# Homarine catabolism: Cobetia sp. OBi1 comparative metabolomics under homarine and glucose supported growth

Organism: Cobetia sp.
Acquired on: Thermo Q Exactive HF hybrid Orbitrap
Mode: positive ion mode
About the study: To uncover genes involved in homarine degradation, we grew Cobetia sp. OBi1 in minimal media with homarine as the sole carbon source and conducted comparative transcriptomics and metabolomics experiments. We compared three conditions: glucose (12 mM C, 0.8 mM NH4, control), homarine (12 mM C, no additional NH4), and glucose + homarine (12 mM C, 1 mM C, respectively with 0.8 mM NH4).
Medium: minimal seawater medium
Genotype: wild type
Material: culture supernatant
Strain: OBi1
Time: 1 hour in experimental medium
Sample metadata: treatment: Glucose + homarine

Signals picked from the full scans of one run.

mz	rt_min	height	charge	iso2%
297.050	18.72	1.7e4	-	-
103.051	18.73	1.7e4	-	-
198.017	18.73	1.6e4	-	-
74.061	18.75	1.3e5	-	-
183.161	18.78	1.7e4	-	-
75.101	18.81	1.1e5	-	-
125.038	18.83	1.2e5	-	-
270.909	18.83	1.9e4	-	-
128.071	18.84	1.6e4	-	-
115.087	18.86	1.4e5	-	-
292.971	18.86	2.2e4	-	-
330.968	18.88	2.0e4	-	-
316.045	18.88	1.8e4	-	-
118.087	18.92	1.5e5	-	-
123.081	18.94	1.8e4	-	-
195.123	18.95	2.2e4	-	-
256.264	18.95	2.0e4	-	-
211.170	18.95	1.8e4	-	-
95.050	19.02	9.3e4	-	-
308.948	19.02	1.9e4	-	-
306.953	19.05	3.7e4	-	-
284.868	19.05	1.6e4	-	-
224.909	19.06	2.0e4	-	-
118.087	19.08	1.4e5	-	-
84.064	19.08	1.1e5	-	-
178.123	19.08	1.8e4	-	-
100.088	19.10	1.2e5	-	-
289.941	19.10	1.6e4	-	-
98.072	19.22	1.1e5	-	-
86.097	19.22	2.7e4	-	-
106.066	19.22	2.7e4	-	-
126.078	19.22	2.2e4	-	-
144.081	19.22	2.1e4	-	-
148.112	19.22	1.7e4	-	-
241.155	19.22	1.7e4	-	-
96.056	19.24	8.1e4	-	-
120.056	19.24	5.5e4	-	-
85.052	19.24	3.7e4	-	-
107.061	19.24	3.4e4	-	-
135.067	19.24	2.5e4	-	-
